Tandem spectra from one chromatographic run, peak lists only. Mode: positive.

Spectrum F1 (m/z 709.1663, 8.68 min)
{"Mz": [194.871, 227.032, 233.159, 234.181, 241.091, 270.994, 275.105, 285.987, 300.056, 360.055, 373.094, 436.248, 446.145, 449.141, 523.427, 523.470, 537.490, 551.427, 574.872, 706.218, 707.164, 709.171],
 "RelativeIntensity": [10.33, 12.74, 7.45, 14.18, 8.41, 11.29, 7.93, 10.33, 11.29, 11.29, 7.69, 8.65, 12.26, 8.65, 12.74, 16.58, 9.37, 8.17, 6.49, 7.93, 100.00, 62.73]}

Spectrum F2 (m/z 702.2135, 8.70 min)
{"Mz": [223.066, 282.046, 285.992, 287.007, 295.100, 297.079, 298.059, 299.060, 344.998, 355.068, 356.075, 362.033, 371.102, 372.104, 429.094, 431.099, 445.124, 446.115, 463.144, 470.198, 519.137, 668.211],
 "RelativeIntensity": [20.62, 13.04, 13.51, 10.90, 15.64, 21.09, 14.70, 52.15, 11.38, 42.65, 16.59, 11.61, 100.00, 40.28, 18.96, 11.38, 45.51, 32.69, 11.38, 11.85, 14.70, 12.32]}

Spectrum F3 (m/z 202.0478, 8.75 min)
{"Mz": [123.004, 153.954, 177.987, 202.047],
 "RelativeIntensity": [4.45, 13.11, 12.88, 100.00]}

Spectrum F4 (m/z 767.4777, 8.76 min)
{"Mz": [117.094, 118.097, 157.086, 157.127, 175.107, 175.131, 176.136, 195.009, 198.976, 216.985, 233.170, 234.177, 249.163, 291.211, 299.266, 315.217, 423.172, 465.353, 475.246, 551.516, 594.541, 767.483],
 "RelativeIntensity": [28.88, 24.63, 12.04, 12.04, 12.96, 19.45, 11.30, 16.30, 51.66, 20.74, 23.89, 14.62, 9.63, 12.60, 9.81, 17.97, 11.85, 12.96, 15.55, 11.66, 9.63, 100.00]}

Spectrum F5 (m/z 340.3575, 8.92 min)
{"Mz": [95.081, 99.048, 127.856, 237.181, 276.903, 322.299, 323.322, 340.358],
 "RelativeIntensity": [16.16, 14.63, 15.54, 5.49, 15.54, 12.19, 16.76, 100.00]}

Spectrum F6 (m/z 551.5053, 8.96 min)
{"Mz": [95.092, 97.095, 123.120, 207.211, 231.207, 307.141, 327.195, 328.239, 331.731, 377.174, 380.986, 382.762, 389.257, 513.484, 535.525, 536.532, 543.491, 548.297, 548.993, 549.448, 549.635, 551.504],
 "RelativeIntensity": [3.59, 3.48, 3.37, 3.81, 2.64, 2.30, 1.96, 2.24, 3.03, 2.58, 2.47, 3.93, 2.08, 1.96, 1.96, 1.63, 2.08, 2.19, 2.69, 1.96, 2.08, 100.00]}

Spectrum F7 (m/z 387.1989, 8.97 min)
{"Mz": [109.106, 174.875, 243.215, 310.306, 317.199, 324.332, 334.870, 341.185, 345.224, 358.851, 385.256, 387.199],
 "RelativeIntensity": [37.50, 8.33, 20.84, 22.68, 13.43, 20.84, 19.45, 22.68, 26.39, 14.82, 100.00, 59.72]}

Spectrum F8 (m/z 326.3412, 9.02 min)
{"Mz": [250.993, 270.285, 279.902, 285.289, 326.340],
 "RelativeIntensity": [15.06, 16.44, 14.38, 10.96, 100.00]}

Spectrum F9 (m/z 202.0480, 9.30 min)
{"Mz": [133.996, 183.096, 198.021, 202.049],
 "RelativeIntensity": [17.52, 19.80, 17.26, 100.00]}

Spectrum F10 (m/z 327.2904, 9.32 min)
{"Mz": [212.845, 261.931, 263.905, 272.220, 281.907, 286.983, 325.237],
 "RelativeIntensity": [43.33, 81.67, 83.32, 88.30, 100.00, 44.97, 68.33]}

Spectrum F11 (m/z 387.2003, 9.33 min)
{"Mz": [167.110, 326.958, 334.835, 342.191, 351.094, 360.888, 385.047, 385.172, 385.222, 387.196],
 "RelativeIntensity": [7.77, 4.37, 2.91, 6.56, 7.04, 4.37, 10.19, 3.16, 13.83, 100.00]}

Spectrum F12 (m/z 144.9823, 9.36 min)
{"Mz": [103.959, 120.961, 121.918, 121.967, 123.965, 144.979],
 "RelativeIntensity": [5.77, 11.11, 9.00, 98.88, 7.03, 100.00]}

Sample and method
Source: Staphylococcus aureus
Instrument: maXis
Preparation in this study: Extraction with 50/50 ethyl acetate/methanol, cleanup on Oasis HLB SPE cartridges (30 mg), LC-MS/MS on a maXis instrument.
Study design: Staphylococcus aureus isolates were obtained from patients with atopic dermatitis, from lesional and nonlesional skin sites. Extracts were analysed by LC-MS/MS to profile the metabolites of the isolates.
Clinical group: atopic dermatitis
Extract: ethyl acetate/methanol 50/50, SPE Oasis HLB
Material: bacterial isolate extract
Dataset: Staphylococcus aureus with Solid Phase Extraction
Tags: metabolomics, LC-MS
MassIVE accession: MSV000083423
